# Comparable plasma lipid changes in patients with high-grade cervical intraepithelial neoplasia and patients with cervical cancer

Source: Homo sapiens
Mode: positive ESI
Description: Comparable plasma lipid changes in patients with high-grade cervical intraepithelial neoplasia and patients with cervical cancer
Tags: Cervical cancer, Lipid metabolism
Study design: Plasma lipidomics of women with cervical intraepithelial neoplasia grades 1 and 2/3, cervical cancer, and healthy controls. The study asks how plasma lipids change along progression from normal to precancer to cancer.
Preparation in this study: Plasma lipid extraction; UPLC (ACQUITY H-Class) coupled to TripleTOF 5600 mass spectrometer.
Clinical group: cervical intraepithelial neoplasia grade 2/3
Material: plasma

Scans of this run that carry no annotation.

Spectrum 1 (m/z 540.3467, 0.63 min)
540.350; 999
540.340; 577
531.828; 103

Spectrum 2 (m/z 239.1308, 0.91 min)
239.135; 999
163.074; 810
239.128; 652
163.070; 473
163.083; 202
133.083; 136
105.032; 103
197.090; 103
170.085; 66
180.976; 66
211.139; 66

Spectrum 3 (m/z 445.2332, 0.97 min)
445.228; 999
445.234; 651
59.064; 152
59.060; 98
341.025; 98
400.924; 98

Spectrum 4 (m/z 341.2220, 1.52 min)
341.219; 999
296.864; 488
59.061; 244

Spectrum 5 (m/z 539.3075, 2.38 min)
539.309; 999
522.137; 103
104.104; 51

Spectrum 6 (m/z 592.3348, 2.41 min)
592.339; 999
557.460; 140
512.416; 93
557.446; 93

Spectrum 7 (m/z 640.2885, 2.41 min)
640.285; 999
640.292; 676
542.328; 154
542.312; 108
126.088; 46

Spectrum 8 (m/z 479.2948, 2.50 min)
479.291; 999
479.297; 565
338.273; 217
461.275; 132
88.115; 85
338.260; 85
59.064; 42

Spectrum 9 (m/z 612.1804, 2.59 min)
612.174; 999
612.184; 554
595.499; 331
577.467; 277
221.088; 54

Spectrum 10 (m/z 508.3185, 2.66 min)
491.295; 999
491.301; 999
491.285; 868
508.316; 666
491.307; 464
491.273; 268
496.324; 268
184.070; 202
491.263; 202
496.334; 202
435.220; 131
491.373; 131

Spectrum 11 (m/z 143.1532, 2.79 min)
143.154; 999
84.084; 496
143.151; 426
84.081; 356
84.086; 286
101.102; 286
101.109; 217
102.091; 217
59.063; 140
59.069; 140
82.998; 140
83.007; 140
101.007; 140
101.948; 140

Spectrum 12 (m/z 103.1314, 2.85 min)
103.131; 999
103.134; 762
60.049; 123
60.087; 99
61.050; 99
60.043; 75
61.085; 75

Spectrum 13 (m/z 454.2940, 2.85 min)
313.279; 999
454.292; 679
313.266; 591
313.271; 546
313.261; 226
436.268; 89
142.028; 44
371.261; 44
391.364; 44

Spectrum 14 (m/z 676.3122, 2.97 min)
616.283; 999
616.290; 756
616.297; 756
616.304; 688
616.272; 655
676.305; 520
616.314; 310
676.316; 277

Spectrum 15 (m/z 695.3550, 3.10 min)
695.360; 999
695.345; 633
59.061; 51
61.009; 51
211.115; 51
413.248; 51
530.145; 51
571.879; 51
580.994; 51
589.893; 51
610.868; 51
618.093; 51
633.038; 51
633.767; 51

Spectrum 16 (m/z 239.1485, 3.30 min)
239.149; 999
133.085; 207
133.082; 166
89.059; 126
221.160; 85
133.078; 81
177.111; 81
197.089; 81
221.185; 41

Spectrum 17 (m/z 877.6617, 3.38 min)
877.654; 999
877.671; 993
104.110; 64
609.025; 64
711.400; 64
723.799; 64
755.665; 64
770.230; 64
771.929; 64
772.466; 64
793.996; 64
811.916; 64
812.025; 64
815.673; 64

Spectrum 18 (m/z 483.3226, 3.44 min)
483.320; 999
466.393; 487
86.100; 244

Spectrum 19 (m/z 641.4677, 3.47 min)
641.472; 999
641.461; 849
583.400; 841
583.421; 841
583.410; 766
59.063; 308
583.390; 308
583.427; 308
583.434; 308
59.071; 150
583.383; 150

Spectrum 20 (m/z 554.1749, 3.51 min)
554.182; 999
371.106; 808
371.095; 711
554.169; 474
371.090; 381
371.117; 237
223.070; 190
223.063; 144
537.140; 144
355.078; 93
508.388; 93
519.142; 93

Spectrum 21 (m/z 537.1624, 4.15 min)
537.162; 999
520.134; 207
281.058; 156
504.118; 156
520.153; 156
282.047; 101
504.099; 101
528.396; 101

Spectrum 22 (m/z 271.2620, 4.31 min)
271.263; 999
57.068; 51
67.066; 51
135.120; 51
137.050; 51
137.088; 51
142.084; 51
151.097; 51
175.145; 51

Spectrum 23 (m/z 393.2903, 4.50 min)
393.289; 999
151.025; 413
149.027; 350
149.018; 235
150.025; 235
168.033; 235
113.134; 178
149.021; 178
150.029; 178
57.076; 115
167.031; 115
263.147; 115
280.149; 115
281.155; 115

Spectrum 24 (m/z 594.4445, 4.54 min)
594.449; 999
594.439; 852
577.489; 299
523.446; 98
559.464; 98
585.906; 98
85.103; 49

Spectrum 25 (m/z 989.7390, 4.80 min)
989.730; 999
989.744; 500
537.995; 54
792.697; 54
832.584; 54
861.450; 54
883.989; 54
901.919; 54
905.423; 54
906.695; 54
906.742; 54
927.846; 54
928.316; 54
928.531; 54

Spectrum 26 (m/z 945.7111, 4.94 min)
945.722; 999
945.709; 652
307.331; 57
683.263; 57
717.894; 57
773.583; 57
773.658; 57
777.900; 57
790.510; 57
821.775; 57
823.692; 57
832.196; 57
833.726; 57
839.611; 57

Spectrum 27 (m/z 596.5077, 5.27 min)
596.506; 999
579.486; 250
561.493; 98
579.459; 98

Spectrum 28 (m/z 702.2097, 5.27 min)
702.217; 999
702.209; 548
702.202; 450
371.087; 98
445.121; 98
639.795; 98
667.193; 98
223.059; 49

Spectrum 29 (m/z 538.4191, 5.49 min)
538.420; 999
538.427; 878
521.152; 205
283.039; 125
283.061; 125
505.109; 125
521.127; 125
281.065; 81

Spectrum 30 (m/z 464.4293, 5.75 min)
447.408; 999
447.396; 722
464.434; 668
447.414; 608
447.121; 500
464.425; 500
447.115; 331
447.387; 331
74.098; 223
447.426; 223
74.107; 109

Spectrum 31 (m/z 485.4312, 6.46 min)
485.429; 999
485.438; 552
59.063; 233
59.085; 33
60.988; 33
129.059; 33
351.195; 33
396.960; 33

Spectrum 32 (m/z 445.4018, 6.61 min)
428.383; 999
428.372; 634
445.408; 544
428.360; 455
428.401; 455
445.396; 366
59.062; 277

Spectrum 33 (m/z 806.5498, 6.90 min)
806.551; 999
806.539; 609
661.479; 107
139.049; 53
196.070; 53
660.466; 53
661.458; 53
662.014; 53
662.443; 53

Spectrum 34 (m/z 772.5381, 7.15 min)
772.527; 999
772.547; 755
728.773; 487
369.119; 244
606.887; 244
689.664; 244
690.191; 244
691.498; 244
706.316; 244
709.805; 244
710.919; 244
712.823; 244
714.722; 244

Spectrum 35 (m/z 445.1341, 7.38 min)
428.374; 999
429.082; 999
59.066; 672
59.060; 508
289.289; 508
307.303; 508

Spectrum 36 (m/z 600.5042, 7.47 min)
600.505; 999
314.277; 120
583.486; 120
216.185; 60
270.240; 60
295.241; 60
434.923; 60
450.947; 60
451.019; 60
516.450; 60
538.934; 60
556.945; 60
558.136; 60
558.801; 60

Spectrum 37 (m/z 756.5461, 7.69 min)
756.546; 999
754.531; 83
185.076; 79
184.074; 40
668.842; 40
671.355; 40
673.359; 40
694.851; 40
695.701; 40

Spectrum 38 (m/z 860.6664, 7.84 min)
860.656; 999
860.673; 969
842.605; 101
133.082; 51

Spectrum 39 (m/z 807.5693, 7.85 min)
807.571; 999
807.562; 688
184.071; 26
703.861; 26
725.686; 26
727.842; 26
730.513; 26
743.685; 26
745.640; 26
745.786; 26
745.833; 26

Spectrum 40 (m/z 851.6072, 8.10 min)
851.598; 999
851.614; 734
793.554; 571
793.562; 520
793.570; 362
793.526; 311
793.534; 311
793.578; 209
793.586; 209
792.536; 158

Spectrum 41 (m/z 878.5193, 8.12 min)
878.509; 999
878.521; 688
861.564; 133
601.506; 89
601.517; 89
861.539; 89

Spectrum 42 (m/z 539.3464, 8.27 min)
539.345; 999
539.352; 843
522.143; 115
59.070; 74
59.077; 74
481.282; 74

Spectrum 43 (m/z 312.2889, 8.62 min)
312.286; 999
263.231; 205
295.262; 205
245.226; 164
295.257; 164
263.238; 124
295.267; 124
244.213; 80
263.227; 80
270.153; 80
295.252; 80

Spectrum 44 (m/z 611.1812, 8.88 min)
611.190; 999
611.179; 910
611.172; 782
356.069; 132
221.078; 42
222.088; 42
281.042; 42
282.037; 42
316.287; 42
358.264; 42
372.109; 42

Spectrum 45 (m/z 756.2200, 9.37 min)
730.574; 999
184.056; 500
184.069; 500
753.590; 500
754.249; 500
754.556; 500

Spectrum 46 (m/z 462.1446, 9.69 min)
445.116; 999
462.151; 782
462.139; 739
462.145; 693
445.122; 608
445.107; 523
429.092; 434
445.131; 434
445.101; 349
445.137; 259
429.077; 174
341.022; 132
445.095; 132
102.128; 85

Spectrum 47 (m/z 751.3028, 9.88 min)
184.065; 999
608.512; 999
609.516; 999
616.141; 999
692.534; 999
693.441; 999

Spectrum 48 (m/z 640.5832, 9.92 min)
640.581; 999
640.588; 852
623.489; 95
638.598; 95
223.091; 47

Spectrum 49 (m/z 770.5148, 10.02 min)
770.516; 999
770.504; 742
629.558; 95

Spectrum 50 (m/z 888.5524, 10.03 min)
888.554; 999
806.555; 123
828.563; 93

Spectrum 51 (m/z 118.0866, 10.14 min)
118.086; 999
86.099; 403
86.094; 267
101.123; 180
58.070; 136
100.112; 136
101.120; 136
59.079; 88
72.081; 88
72.087; 88
56.920; 44

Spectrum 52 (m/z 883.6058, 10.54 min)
883.595; 999
883.607; 934
883.616; 532
866.580; 461
606.544; 396
606.558; 396
866.592; 396
606.551; 331
866.563; 331
606.534; 266
606.569; 266
866.546; 266

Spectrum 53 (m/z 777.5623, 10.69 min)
777.559; 999
777.571; 722
777.551; 500
391.279; 109

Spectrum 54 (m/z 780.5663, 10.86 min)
780.573; 999
780.565; 895
778.167; 48
184.069; 24

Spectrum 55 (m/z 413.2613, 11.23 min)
413.259; 999
413.267; 748
396.267; 63
319.195; 60
348.241; 60

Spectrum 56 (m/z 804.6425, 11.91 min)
746.596; 999
804.645; 803
746.577; 713
746.615; 643
746.585; 426

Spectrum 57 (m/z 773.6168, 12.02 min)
773.626; 999
773.615; 951
177.107; 48

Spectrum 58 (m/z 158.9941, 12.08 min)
98.977; 999
98.973; 344
54.987; 34
72.055; 34
81.067; 34
99.966; 34
99.975; 34
99.986; 34
100.074; 34
101.997; 34
115.977; 34
117.100; 34

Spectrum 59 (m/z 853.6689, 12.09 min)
853.670; 999
853.657; 685
795.606; 509
795.614; 471
795.586; 352
795.570; 157

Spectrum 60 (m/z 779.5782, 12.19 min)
779.570; 999
721.584; 167
721.615; 140
638.562; 85
720.590; 85
638.537; 55

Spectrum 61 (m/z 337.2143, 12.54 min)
337.211; 999
59.062; 812
59.069; 233
57.076; 38

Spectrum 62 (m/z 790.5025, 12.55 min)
790.577; 999
790.513; 821
790.521; 821
790.604; 574
790.565; 523
790.493; 476
790.596; 476
790.541; 383
790.584; 383
790.553; 341
790.612; 331
790.620; 331
790.469; 285
790.628; 285

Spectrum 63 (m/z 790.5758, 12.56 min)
790.584; 999
790.493; 773
790.500; 718
790.592; 578
790.576; 527
790.481; 517
790.564; 517
790.516; 512
790.556; 462
790.624; 412
790.548; 356
790.469; 311
790.536; 306
790.616; 306

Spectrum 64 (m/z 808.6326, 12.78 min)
808.631; 999
808.639; 929
749.542; 74
233.135; 37
535.045; 37

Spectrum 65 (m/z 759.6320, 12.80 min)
759.625; 999
759.641; 824
184.065; 59

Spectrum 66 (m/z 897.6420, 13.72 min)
897.636; 999
805.648; 105
732.759; 53

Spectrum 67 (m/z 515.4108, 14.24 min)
515.411; 999
515.404; 707
329.211; 448
329.217; 408
329.206; 244
457.300; 204
457.312; 164
143.014; 124
457.288; 124
329.196; 80

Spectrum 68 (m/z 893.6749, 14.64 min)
815.689; 999
815.701; 684
893.666; 624
815.718; 522
815.677; 320
893.683; 309
815.657; 264

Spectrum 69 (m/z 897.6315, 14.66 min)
897.623; 999
897.636; 937
837.674; 686
837.657; 284

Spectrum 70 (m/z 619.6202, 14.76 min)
619.625; 999
619.615; 991
264.266; 78

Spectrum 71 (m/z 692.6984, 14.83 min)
692.698; 999
692.690; 911
59.061; 85
301.142; 55
413.268; 55
414.265; 55
674.644; 55

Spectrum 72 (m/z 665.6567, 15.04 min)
647.635; 999
665.662; 716
647.646; 708
665.654; 586
647.657; 457
647.671; 372
647.625; 206
647.689; 166

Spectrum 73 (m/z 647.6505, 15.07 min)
647.653; 999
59.059; 49

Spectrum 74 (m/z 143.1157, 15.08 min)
143.115; 999
84.080; 191
101.104; 145
101.107; 145
59.069; 93
82.999; 93
125.017; 93
125.028; 93

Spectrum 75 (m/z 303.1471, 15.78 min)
303.143; 999
303.148; 891
59.061; 35
80.952; 35
218.000; 35
220.070; 35

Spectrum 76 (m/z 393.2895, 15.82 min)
393.290; 999
150.029; 576
393.295; 495
393.284; 414
113.132; 252
149.020; 252
149.027; 252
151.027; 252
168.037; 252
280.161; 252

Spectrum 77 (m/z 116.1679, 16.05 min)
74.098; 999
72.083; 55

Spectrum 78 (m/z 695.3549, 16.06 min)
695.345; 999
695.353; 824
695.364; 744
695.379; 639
695.394; 230
695.293; 105
695.595; 100
695.174; 75
695.245; 75
695.546; 75
695.107; 50
695.647; 50

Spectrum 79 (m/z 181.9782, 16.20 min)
181.980; 999
139.968; 333
163.963; 232
163.967; 232
163.970; 232
139.972; 199
121.959; 101
141.000; 65

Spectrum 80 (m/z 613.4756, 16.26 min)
613.479; 999
613.468; 554
59.067; 163

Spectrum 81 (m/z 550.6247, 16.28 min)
550.617; 999
550.630; 999
550.624; 901
541.906; 98

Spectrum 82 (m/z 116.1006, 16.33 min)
74.098; 999
72.081; 46

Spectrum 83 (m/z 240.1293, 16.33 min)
240.133; 999
240.126; 455
180.031; 232
127.081; 178
127.087; 178
179.024; 178
180.994; 178
180.016; 134
180.978; 134

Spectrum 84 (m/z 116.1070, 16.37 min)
74.099; 999
72.086; 50

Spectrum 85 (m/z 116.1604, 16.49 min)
74.099; 999
72.083; 61

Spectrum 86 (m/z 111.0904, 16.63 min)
111.090; 999
69.074; 138
69.070; 89
83.058; 89
83.067; 89
57.076; 44
68.051; 44
70.068; 44
95.064; 44

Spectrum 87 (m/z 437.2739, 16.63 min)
437.268; 999
437.274; 633
377.134; 455
377.205; 277
379.203; 178
420.381; 178

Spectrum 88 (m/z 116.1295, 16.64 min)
74.098; 999
72.083; 50

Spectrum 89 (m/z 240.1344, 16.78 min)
240.135; 999
127.088; 700
127.084; 586
180.028; 413
181.993; 356
180.022; 299
180.977; 299
137.998; 230

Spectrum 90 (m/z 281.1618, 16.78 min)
151.026; 999
281.162; 906
150.024; 570
150.027; 570
207.092; 523
149.020; 383
149.023; 383
149.027; 290
151.022; 243
205.092; 187
206.091; 187

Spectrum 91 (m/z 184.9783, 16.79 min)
184.979; 999
84.085; 500
84.081; 378
100.116; 244
142.936; 244
142.965; 244
166.969; 244
